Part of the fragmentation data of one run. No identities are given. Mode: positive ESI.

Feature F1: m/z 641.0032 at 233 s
333.064, 999 / 334.067, 141 / 385.053, 21 / 602.022, 100

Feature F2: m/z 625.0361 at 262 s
393.971, 21 / 455.989, 20 / 475.994, 21 / 477.989, 42 / 540.006, 110 / 558.016, 40 / 622.029, 999 / 623.033, 175

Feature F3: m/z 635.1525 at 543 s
302.068, 32 / 359.065, 45 / 633.151, 999 / 635.148, 363

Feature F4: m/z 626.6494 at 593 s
186.964, 23 / 190.904, 46 / 333.959, 23 / 393.971, 36 / 394.973, 32 / 413.972, 24 / 416.975, 24 / 476.997, 44 / 477.998, 40 / 478.992, 49 / 540.008, 26 / 541.011, 146 / 542.011, 95 / 559.015, 49 / 560.018, 41 / 622.031, 72 / 623.032, 999 / 624.035, 645 / 625.036, 55

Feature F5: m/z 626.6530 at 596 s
190.903, 133 / 331.955, 36 / 393.974, 39 / 394.981, 32 / 415.975, 41 / 416.968, 31 / 476.997, 36 / 477.994, 71 / 478.991, 95 / 540.015, 43 / 541.007, 177 / 542.014, 86 / 559.022, 87 / 622.030, 58 / 623.031, 999 / 624.035, 800 / 625.035, 73

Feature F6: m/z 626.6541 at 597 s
190.901, 71 / 331.952, 39 / 393.963, 39 / 394.975, 35 / 414.986, 37 / 455.991, 25 / 456.989, 27 / 457.986, 31 / 475.988, 29 / 477.007, 40 / 477.984, 61 / 478.993, 79 / 479.981, 25 / 540.001, 38 / 541.006, 109 / 542.008, 63 / 558.020, 27 / 559.018, 64 / 622.022, 41 / 623.032, 999 / 624.033, 734 / 625.036, 110

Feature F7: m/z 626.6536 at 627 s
190.902, 95 / 208.914, 20 / 289.945, 32 / 309.959, 23 / 329.959, 22 / 354.959, 28 / 393.967, 24 / 395.971, 24 / 413.979, 28 / 415.980, 20 / 456.991, 27 / 457.990, 20 / 475.992, 20 / 477.005, 31 / 477.995, 47 / 478.993, 37 / 479.995, 36 / 540.003, 39 / 541.008, 109 / 542.013, 54 / 559.018, 48 / 560.023, 24 / 622.027, 57 / 623.032, 999 / 624.033, 727 / 625.040, 101

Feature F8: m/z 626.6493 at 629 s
158.962, 26 / 190.903, 113 / 269.938, 48 / 288.931, 28 / 289.943, 31 / 332.957, 36 / 353.955, 33 / 393.974, 34 / 394.969, 30 / 415.981, 53 / 416.981, 24 / 475.996, 32 / 476.994, 70 / 477.994, 29 / 478.994, 81 / 540.017, 39 / 541.011, 181 / 542.007, 83 / 559.020, 46 / 560.011, 41 / 622.027, 76 / 623.031, 999 / 623.956, 31 / 624.033, 839 / 625.030, 102

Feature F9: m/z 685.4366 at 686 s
609.419, 8 / 685.437, 999

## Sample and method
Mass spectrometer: maXis
Study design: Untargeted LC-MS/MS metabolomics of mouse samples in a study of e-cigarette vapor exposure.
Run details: method: C18 reversed-phase UHPLC, positive mode, maXis Impact; run type: blank
Study: SEED - - E-cig
Keywords: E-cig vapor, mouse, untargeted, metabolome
